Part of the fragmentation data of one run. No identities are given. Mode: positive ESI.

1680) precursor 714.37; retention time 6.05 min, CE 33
**strong (> 50 %)** 696.58
**medium (15–50 %)** 534.52
**weak (≤ 15 %)** 516.62, 552.45

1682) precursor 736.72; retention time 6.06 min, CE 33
**strong (> 50 %)** 482.58
**medium (15–50 %)** 483.59, 556.54, 574.73, 718.79
**weak (≤ 15 %)** 320.30, 449.54, 464.51, 492.40, 510.59, 511.63, 557.65, 575.83, 616.64, 719.86

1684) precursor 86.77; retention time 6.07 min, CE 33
**strong (> 50 %)** 86.92
**weak (≤ 15 %)** 86.05

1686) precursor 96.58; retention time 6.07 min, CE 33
**strong (> 50 %)** 95.77
**medium (15–50 %)** 96.91

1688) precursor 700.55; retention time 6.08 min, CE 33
**strong (> 50 %)** 683.38
**weak (≤ 15 %)** 357.41, 429.41, 681.03

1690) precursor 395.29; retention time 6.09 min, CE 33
**strong (> 50 %)** 153.07
**medium (15–50 %)** 265.06
**weak (≤ 15 %)** 264.44

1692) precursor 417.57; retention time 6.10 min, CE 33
**strong (> 50 %)** 305.32
**medium (15–50 %)** 399.33
**weak (≤ 15 %)** 175.12, 193.15, 217.20, 245.21, 263.17, 266.04, 268.27, 292.19, 306.32, 332.40, 344.48, 349.67, 361.12, 368.76, 371.42, 372.83, 381.34, 382.03, 384.85, 389.49, 400.27, 401.69, 402.68, 403.90

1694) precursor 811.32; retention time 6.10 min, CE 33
**strong (> 50 %)** 417.39

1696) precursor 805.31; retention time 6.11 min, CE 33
**strong (> 50 %)** 549.47, 644.15, 758.69, 787.82
**medium (15–50 %)** 244.81, 282.13, 411.25, 415.60, 439.06, 459.28, 479.40, 493.26, 496.47, 504.67, 511.57, 519.64, 520.62, 523.87, 525.51, 593.66, 607.18, 617.45, 625.87, 631.88, 643.34, 662.46, 665.43, 717.97, 736.01, 736.99, 739.48, 759.79, 774.46, 783.74, 785.84, 793.69

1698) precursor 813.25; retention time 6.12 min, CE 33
**strong (> 50 %)** 417.42
**medium (15–50 %)** 418.45

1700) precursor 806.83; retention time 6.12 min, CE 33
**strong (> 50 %)** 260.58, 787.57, 788.45
**medium (15–50 %)** 366.63, 459.42, 471.71, 480.22, 525.47, 547.53, 549.46, 550.33, 570.41, 584.51, 644.95, 651.64, 671.29, 696.74, 710.05, 732.69, 738.00, 739.42, 761.63, 763.93
**weak (≤ 15 %)** 413.33, 466.91, 474.82, 486.08, 519.64, 520.97, 703.57, 704.34, 722.82, 747.48, 759.69, 760.32, 777.89

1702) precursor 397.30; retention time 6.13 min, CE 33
**strong (> 50 %)** 153.04, 154.00
**medium (15–50 %)** 264.86, 265.89
**weak (≤ 15 %)** 155.11, 266.98

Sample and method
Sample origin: Nicotiana tabacum
This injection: method: LC-MS positive ion mode, Thermo LTQ; strain: White Burley; material: leaf
Data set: M-CMV infected Nicotiana tabacum
